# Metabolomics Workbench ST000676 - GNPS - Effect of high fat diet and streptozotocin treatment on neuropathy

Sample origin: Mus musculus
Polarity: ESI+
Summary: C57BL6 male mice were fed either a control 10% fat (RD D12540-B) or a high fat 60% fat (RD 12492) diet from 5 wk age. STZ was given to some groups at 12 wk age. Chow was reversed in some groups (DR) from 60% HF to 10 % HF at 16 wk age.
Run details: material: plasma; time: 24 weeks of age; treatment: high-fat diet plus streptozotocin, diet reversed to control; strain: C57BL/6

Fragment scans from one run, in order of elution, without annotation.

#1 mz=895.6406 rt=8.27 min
184.0720 15
616.1773 7
616.5609 8
617.1989 8
617.4414 7
617.5578 6
654.6228 50
778.6149 140
808.5708 7
835.5263 8
835.6813 8
837.6833 440
838.6747 15
895.6511 999

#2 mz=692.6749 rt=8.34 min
59.0613 31
301.1410 279
302.1443 179
412.9664 11
413.2655 698
414.2690 999
692.6701 444

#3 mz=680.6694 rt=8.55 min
59.0617 103
369.3500 14
383.3196 23
407.3172 42
409.3371 20
439.2045 27
495.2708 123
551.3291 151
575.4965 25
575.5187 20
604.6062 37
607.3906 232
663.4537 866
680.6676 999

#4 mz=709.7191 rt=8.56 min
59.0625 6
88.1120 175
264.2733 20
319.1228 7
586.5850 7
594.5186 12
604.6014 98
608.3994 8
622.6176 61
632.6325 21
650.1434 8
674.5626 10
692.5552 8
709.7128 999

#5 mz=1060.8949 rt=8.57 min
413.2664 48
670.6107 999
1043.7958 15
1060.8910 438

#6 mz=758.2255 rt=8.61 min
147.0645 12
184.0724 26
207.0303 11
221.0834 26
281.0510 122
295.1026 8
326.9648 9
341.0181 58
355.0698 42
415.0396 42
429.0893 77
503.1090 116
741.2062 7
758.2253 999

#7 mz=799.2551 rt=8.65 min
59.0617 70
149.0223 89
167.0334 29
168.0350 17
184.0731 43
279.1605 26
391.2834 281
392.2880 282
521.5124 16
737.4122 15
737.4407 23
737.4772 21
739.4236 28
799.2482 999

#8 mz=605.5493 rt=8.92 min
215.1412 5
223.0525 12
271.2043 16
279.1151 41
335.1792 33
549.2703 7
603.6215 8
605.5494 999

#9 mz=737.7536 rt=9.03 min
59.0630 38
88.1119 204
432.2842 67
450.2979 26
579.5353 168
632.6363 104
650.6559 66
677.5063 32
684.5643 44
702.5762 272
720.5170 89
720.5772 70
720.6134 29
737.7513 999

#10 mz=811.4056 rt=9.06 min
184.0717 51
709.3815 270
752.5185 6
809.0173 5
811.4087 999

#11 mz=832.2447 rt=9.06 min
184.0722 16
221.0830 32
281.0498 54
341.0157 20
355.0703 181
369.3529 14
415.0344 21
429.0894 30
503.1065 29
577.1199 10
649.5153 17
773.4951 9
815.2184 9
832.2433 999

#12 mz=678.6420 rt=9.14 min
247.2086 40
337.2753 419
369.3549 105
580.5369 704
617.1835 70
618.1838 555
619.1803 68
643.6024 999
660.6570 49
660.6791 69
661.4294 37
661.4596 180
661.6169 787
661.6832 54

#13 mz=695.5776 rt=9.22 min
175.1455 10
327.2352 38
369.3508 277
408.2553 10
579.5347 19
580.5392 983
678.5118 19
695.5742 999

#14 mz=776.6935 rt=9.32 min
88.1124 72
119.0264 71
360.3556 103
369.3483 23
640.6274 999
658.6313 29
675.6210 24
675.6660 239
680.6209 56
716.4324 24
716.4663 46
716.5655 33
741.7560 22
759.7267 145

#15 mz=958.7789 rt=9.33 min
301.1413 276
680.6240 999
958.7776 370

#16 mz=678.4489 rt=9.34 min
264.2700 12
360.3558 24
361.3543 47
362.3600 63
363.3616 29
580.5405 12
618.1803 27
641.6328 59
642.6338 118
643.6412 999
660.6655 39
661.6500 29

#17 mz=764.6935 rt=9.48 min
88.1110 12
102.1271 233
184.0696 11
253.2482 10
295.2239 11
413.2636 25
579.5368 440
616.1721 34
617.1833 128
623.4943 23
682.6373 35
702.6001 22
746.7249 11
764.6924 999

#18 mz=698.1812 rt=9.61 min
498.1672 15
521.1425 97
594.1715 161
638.1603 999
656.1658 113
698.1837 580

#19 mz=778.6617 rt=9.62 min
221.0475 140
237.0415 41
461.2943 47
473.3295 209
489.3222 32
491.3394 45
617.1838 28
713.5754 20
725.6102 84
731.5920 35
743.6228 999
760.6495 26
761.6341 159
778.6631 997

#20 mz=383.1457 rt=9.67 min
81.0712 12
102.1260 11
247.2410 12
300.1949 16
301.1414 999
383.1416 103

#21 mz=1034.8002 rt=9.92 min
184.0714 263
939.5814 236
949.7304 999
952.7798 137
974.6802 139
974.7376 783
974.7709 291
976.7402 317
976.7816 150
985.7766 186
990.7420 154
1016.8559 156
1017.6614 208
1017.8590 179

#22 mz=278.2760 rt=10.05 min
98.9755 73
121.0275 49
149.0228 999
158.0105 146
205.0860 151
218.0326 35
218.0720 16
236.1776 11
243.1361 17

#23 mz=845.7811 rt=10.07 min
546.4562 346
547.4724 348
548.4760 598
549.4873 443
550.4919 825
571.4717 343
572.4746 725
573.4899 447
574.4929 999
575.5038 228
576.5082 504
600.5064 322
602.5242 202
828.7195 707

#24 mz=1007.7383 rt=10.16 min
102.1277 13
103.0864 11
925.7286 999
949.7385 19
1007.7271 624

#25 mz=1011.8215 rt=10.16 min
59.0613 22
429.3730 125
430.3760 136
445.3696 55
446.3676 52
601.5292 29
924.7101 21
926.7294 152
929.7404 85
929.7812 31
951.7460 368
953.7500 206
967.7505 24
1011.8282 999

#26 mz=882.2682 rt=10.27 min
577.8022 74
577.8258 55
578.8088 130
578.8514 42
579.8251 114
580.8326 65
599.5041 280
600.5024 76
601.5154 106
609.8630 52
609.8832 44
610.8640 75
863.7265 57
882.2756 999

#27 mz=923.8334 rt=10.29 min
575.5043 359
576.5084 546
577.5206 700
578.5233 999
601.5214 296
602.5245 506
603.5366 374
604.5398 652
623.5056 330
624.5091 642
626.5234 224
649.5222 188
650.5247 440
906.7681 808

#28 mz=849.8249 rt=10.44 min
263.2367 18
313.2746 17
549.4896 408
550.4933 680
551.5059 188
552.5090 342
575.5052 631
576.5084 999
577.5208 357
578.5239 673
603.5369 56
604.5401 141
832.7526 80
847.0618 34

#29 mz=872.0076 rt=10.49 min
184.0691 152
571.4758 374
572.5690 192
573.4874 432
574.5062 183
575.4938 168
575.5157 173
576.5189 202
600.4932 295
600.5197 211
601.5286 147
784.5701 612
784.6115 999
854.7477 621

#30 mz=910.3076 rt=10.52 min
605.8458 123
606.8503 149
607.8515 134
608.8631 123
609.8661 100
609.9186 8
610.8721 73
611.8909 62
612.8859 34
613.9117 8
817.5082 7
905.7595 45
907.3972 8
910.3037 999

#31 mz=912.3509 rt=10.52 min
591.5354 196
603.5367 53
606.8550 66
607.8546 802
608.8605 999
609.8680 853
610.8754 585
611.8776 441
612.8861 256
613.5240 65
613.8905 114
625.5167 50
894.8656 61
895.7800 64

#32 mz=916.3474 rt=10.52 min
610.8745 65
611.8799 520
612.8875 485
613.8933 218
614.8937 27
913.4197 11
916.3432 999

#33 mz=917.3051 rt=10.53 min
611.8804 144
612.8867 999
613.8941 696
614.8951 89
914.4168 22

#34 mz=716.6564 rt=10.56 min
135.1152 17
147.1157 20
161.1313 24
162.1340 13
175.1471 13
243.2101 14
244.2117 16
288.2760 11
369.3526 506
370.3558 999
371.3597 637
395.3648 33
397.3817 11
699.5986 56

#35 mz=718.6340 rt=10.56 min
163.1440 12
175.1473 16
244.2137 16
331.2604 19
369.3583 67
370.3574 229
371.3632 314
372.3622 241
373.3684 66
396.3702 68
398.3866 22
399.3858 24
701.6180 40
718.6368 999

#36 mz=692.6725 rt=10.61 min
135.1155 21
147.1157 28
148.1194 16
161.1315 31
162.1346 21
175.1466 18
243.2098 21
244.2138 23
259.2396 17
288.2769 17
369.3516 549
370.3551 999
371.3585 738
675.6009 53

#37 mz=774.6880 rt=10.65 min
60.0456 50
102.0912 884
102.1283 262
184.0723 90
343.1891 58
369.3527 999
370.3580 17
371.3569 26
470.4157 16
470.4370 58
470.4601 81
673.5950 35
756.8232 37
757.7973 49

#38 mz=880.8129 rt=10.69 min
577.5194 17
578.5237 59
579.5285 141
580.5313 172
581.5336 92
604.5362 25
605.5471 76
606.5485 109
607.5511 78
863.7894 12
880.8171 999

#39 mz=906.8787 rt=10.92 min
576.5131 96
577.5180 183
578.5217 280
579.5249 247
603.5352 137
604.5392 468
605.5453 816
606.5566 881
607.5615 999
608.5717 87
609.5757 111
632.5717 296
633.5735 460
889.8201 89

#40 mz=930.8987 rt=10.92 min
265.2523 21
575.5048 57
601.5215 273
603.5367 701
605.5482 63
629.5549 142
631.5678 999
633.5834 301
657.5856 71
659.6004 23
871.7778 20
872.7761 49
913.8293 162
927.8839 24

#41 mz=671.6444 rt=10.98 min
135.1138 15
147.1152 16
148.1190 18
161.1307 19
162.1339 15
220.2140 12
244.2130 17
260.2448 12
287.2728 12
369.3532 243
370.3553 851
371.3570 999
372.3612 407
671.6456 668

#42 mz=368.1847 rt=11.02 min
88.1115 999
89.1144 558
90.1180 70
102.0914 20
189.1651 14
247.2415 11
281.0975 20
322.3012 16
323.3099 30
351.2211 15

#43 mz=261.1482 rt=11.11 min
67.0554 30
88.1115 70
98.9767 585
99.9855 148
112.9559 39
140.0034 263
156.9818 46
158.9990 364
159.0367 140
159.9989 258
160.0346 47
200.0635 52
201.0219 999
201.0560 210

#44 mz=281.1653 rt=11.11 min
65.0384 11
93.0339 12
121.0281 38
122.0314 33
123.0337 24
149.0231 597
150.0257 819
151.0279 999
205.0856 44
206.0865 83
207.0910 193
281.1654 235

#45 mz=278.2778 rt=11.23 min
98.9746 81
121.0269 32
149.0220 999
158.0108 203
205.0856 184
218.0336 15
218.0723 15
243.1209 27
261.2459 17

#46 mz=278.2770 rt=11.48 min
98.9750 80
121.0280 40
149.0225 999
158.0116 165
205.0859 186
218.0342 22
218.0737 16
261.2464 10

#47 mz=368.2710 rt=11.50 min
88.1124 999
89.1152 484
90.1184 79
102.0926 17
199.9649 36
266.9783 15
281.1037 12
302.1451 16
322.3177 11
323.3144 31
368.2695 605

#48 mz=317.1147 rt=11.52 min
88.1132 12
89.1169 21
98.9753 9
102.0879 13
102.1300 31
128.9508 50
148.1204 11
254.9863 28
256.9650 122
275.1537 29
282.2560 87
299.1590 15
300.2537 38
317.1154 999

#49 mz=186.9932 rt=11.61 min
88.0211 39
88.1153 22
104.9915 999
105.0275 25
113.9724 25
123.0783 43
127.1244 23
127.9540 129
145.0979 71
145.9613 33
151.0799 40
169.0937 18
169.9657 211
186.9940 587

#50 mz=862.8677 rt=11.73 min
265.2512 5
285.2794 6
505.4978 7
533.5330 12
535.5477 69
561.5635 191
563.5767 433
575.5804 6
589.5952 257
591.6104 34
780.5562 14
845.8348 26
862.8612 999
